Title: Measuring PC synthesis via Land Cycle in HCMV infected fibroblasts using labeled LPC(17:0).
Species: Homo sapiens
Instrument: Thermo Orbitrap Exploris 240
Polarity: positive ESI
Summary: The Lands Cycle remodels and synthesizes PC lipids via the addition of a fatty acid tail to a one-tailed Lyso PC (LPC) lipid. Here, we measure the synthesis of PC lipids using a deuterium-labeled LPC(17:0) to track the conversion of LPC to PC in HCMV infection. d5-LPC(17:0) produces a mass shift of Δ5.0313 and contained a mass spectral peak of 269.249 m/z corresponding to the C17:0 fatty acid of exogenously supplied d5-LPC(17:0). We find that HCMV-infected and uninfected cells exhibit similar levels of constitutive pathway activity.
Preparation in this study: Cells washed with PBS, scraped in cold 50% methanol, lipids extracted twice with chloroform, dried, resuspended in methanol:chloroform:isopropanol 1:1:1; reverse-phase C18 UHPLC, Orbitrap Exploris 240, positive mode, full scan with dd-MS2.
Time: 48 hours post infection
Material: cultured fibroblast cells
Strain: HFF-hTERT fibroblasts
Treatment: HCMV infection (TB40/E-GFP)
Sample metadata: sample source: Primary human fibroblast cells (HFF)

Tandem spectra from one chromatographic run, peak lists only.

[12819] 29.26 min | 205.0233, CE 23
Large (>40%) | 205.0232
Medium (10-40%) | 88.9787; 202.0894
Small (<10%) | 159.0163; 175.8962

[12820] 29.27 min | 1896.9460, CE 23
Large (>40%) | 197.3803; 202.8269; 277.9405; 293.2603; 297.8627; 520.5091; 944.7122

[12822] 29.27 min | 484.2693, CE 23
Large (>40%) | 117.9374; 228.9666; 378.6652; 435.2572; 471.3302; 484.2744

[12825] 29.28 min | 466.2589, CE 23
Large (>40%) | 53.9897; 67.9965; 88.9782; 99.8641; 228.9642; 417.8554

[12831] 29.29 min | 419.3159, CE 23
Large (>40%) | 228.9657
Medium (10-40%) | 69.1021; 82.8835; 103.1319; 116.0973; 132.0636; 167.9105; 187.0958; 217.0399; 329.6969; 361.7968

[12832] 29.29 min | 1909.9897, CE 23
Large (>40%) | 191.3109; 200.1906; 202.0892; 263.9074; 267.9424; 290.7527; 860.7595; 1537.2544

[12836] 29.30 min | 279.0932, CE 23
Large (>40%) | 279.0932
Small (<10%) | 105.9587; 131.9513; 202.0893

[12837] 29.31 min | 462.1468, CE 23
Large (>40%) | 108.1347; 228.9586; 228.9723; 285.7688; 294.3482; 459.0833

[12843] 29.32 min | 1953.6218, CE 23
Large (>40%) | 228.9575; 228.9729
Medium (10-40%) | 168.5852; 201.8559; 292.9106; 332.7708; 364.9958; 512.8930; 581.9233; 617.6714; 796.2321; 1121.0742; 1347.0999

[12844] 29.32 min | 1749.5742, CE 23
Large (>40%) | 153.2723; 202.0892; 205.2040; 214.2209; 214.8930; 220.3092; 222.4664; 228.9680; 344.4283; 503.5052; 706.5201; 984.1169; 1367.3966; 1374.6730

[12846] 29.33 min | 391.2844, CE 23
Large (>40%) | 79.2555; 80.4983; 101.7878; 127.5180; 165.7640; 218.3916; 302.6028

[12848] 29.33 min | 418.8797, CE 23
Large (>40%) | 228.9662
Medium (10-40%) | 101.0182; 125.0023; 164.8478; 202.0894; 326.2292
